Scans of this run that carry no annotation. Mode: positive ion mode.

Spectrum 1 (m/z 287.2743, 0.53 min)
# above 50% of base peak
208.883, 226.894, 264.873
# 15-50%
236.878, 254.889, 282.883
# below 15%
180.888, 190.872, 197.891, 207.886, 225.897, 235.881, 246.863, 263.875, 281.886

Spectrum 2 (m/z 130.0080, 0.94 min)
# above 50% of base peak
87.004
# 15-50%
97.008, 113.964
# below 15%
55.055, 56.965, 70.942, 71.930, 77.999, 78.997, 83.086, 84.045, 84.081, 84.960, 86.007, 88.953, 89.940, 95.031, 96.009, 106.963, 107.951, 111.968, 120.024, 125.961

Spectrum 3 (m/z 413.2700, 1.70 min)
# above 50% of base peak
413.268
# below 15%
163.903, 292.271, 301.141, 392.311

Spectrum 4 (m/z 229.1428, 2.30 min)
# above 50% of base peak
229.142
# below 15%
63.048, 84.960, 97.065, 109.102, 119.086, 123.080, 147.117, 165.128, 169.088

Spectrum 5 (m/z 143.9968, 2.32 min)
# above 50% of base peak
79.018, 84.960, 88.023
# 15-50%
102.970, 122.019
# below 15%
56.965, 62.929, 70.013, 97.008, 97.028, 120.024, 120.981, 121.966

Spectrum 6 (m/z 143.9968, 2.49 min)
# above 50% of base peak
79.018, 84.960, 88.023
# 15-50%
102.970, 122.019
# below 15%
56.965, 70.013, 97.008, 97.028, 120.024, 120.981, 121.966

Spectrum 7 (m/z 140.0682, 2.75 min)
# above 50% of base peak
56.965, 74.097, 140.068
# below 15%
58.961, 74.976, 75.100, 80.945, 81.070, 95.086, 97.065, 97.991, 98.984, 114.089, 116.002, 116.966

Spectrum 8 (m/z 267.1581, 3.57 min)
# above 50% of base peak
267.156
# below 15%
55.055, 67.055, 73.029, 77.884, 81.070, 87.044, 89.060, 95.086, 95.892, 107.122, 121.101, 123.081, 136.062, 143.086, 175.001, 186.915, 190.020, 220.905, 249.147

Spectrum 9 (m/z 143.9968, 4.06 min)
# above 50% of base peak
79.018
# 15-50%
88.023
# below 15%
56.965, 70.013, 84.960, 102.970, 121.966, 122.019

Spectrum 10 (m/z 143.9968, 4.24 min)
# above 50% of base peak
79.018, 88.023
# 15-50%
70.013
# below 15%
56.965, 84.960, 121.966, 122.019

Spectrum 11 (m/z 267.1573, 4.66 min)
# above 50% of base peak
267.157
# below 15%
51.020, 51.028, 57.071, 59.050, 63.895, 68.052, 73.029, 81.070, 83.058, 87.044, 95.085, 97.102, 99.044, 105.070, 107.086, 109.065, 109.101, 109.894, 121.101, 136.062, 202.810, 209.117, 231.139, 232.864, 249.185

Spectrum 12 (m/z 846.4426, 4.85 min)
# above 50% of base peak
119.086
# 15-50%
135.081
# below 15%
69.034, 107.086, 120.089, 129.055, 147.065, 281.138, 415.212

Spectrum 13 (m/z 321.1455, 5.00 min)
# above 50% of base peak
321.145
# below 15%
57.070, 69.070, 89.060, 91.054, 116.849, 132.104, 145.065, 172.143, 181.798, 236.229

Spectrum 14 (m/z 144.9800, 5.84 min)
# above 50% of base peak
121.966
# 15-50%
62.930
# below 15%
103.956, 144.982

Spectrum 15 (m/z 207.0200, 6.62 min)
# above 50% of base peak
115.964
# 15-50%
73.065, 133.975
# below 15%
83.061, 111.091, 116.972, 122.072, 123.079, 124.087, 137.082, 148.087, 156.991, 161.082, 163.098, 164.093, 165.114, 165.991, 184.001

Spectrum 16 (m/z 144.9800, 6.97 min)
# above 50% of base peak
121.966
# 15-50%
62.930
# below 15%
103.956, 144.982

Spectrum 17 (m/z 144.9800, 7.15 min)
# above 50% of base peak
121.966
# 15-50%
62.930
# below 15%
103.956, 144.982

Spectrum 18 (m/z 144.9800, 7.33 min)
# above 50% of base peak
121.966
# 15-50%
62.930
# below 15%
103.956, 144.982

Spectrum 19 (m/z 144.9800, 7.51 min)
# above 50% of base peak
121.966
# 15-50%
62.930
# below 15%
103.956, 144.982

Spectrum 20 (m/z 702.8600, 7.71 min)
# above 50% of base peak
158.964, 226.952
# 15-50%
90.977
# below 15%
59.050, 64.978, 80.948, 81.070, 87.044, 184.073, 216.923, 294.940, 339.290, 362.927

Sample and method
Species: Homo sapiens
Instrument: Q Exactive
Sample: material: standard mix of compounds; method: C18 positive ESI, Q Exactive; run type: standard
Project: Amerindians UrbanizationGradient
Tags: feces, urine, skin, urban
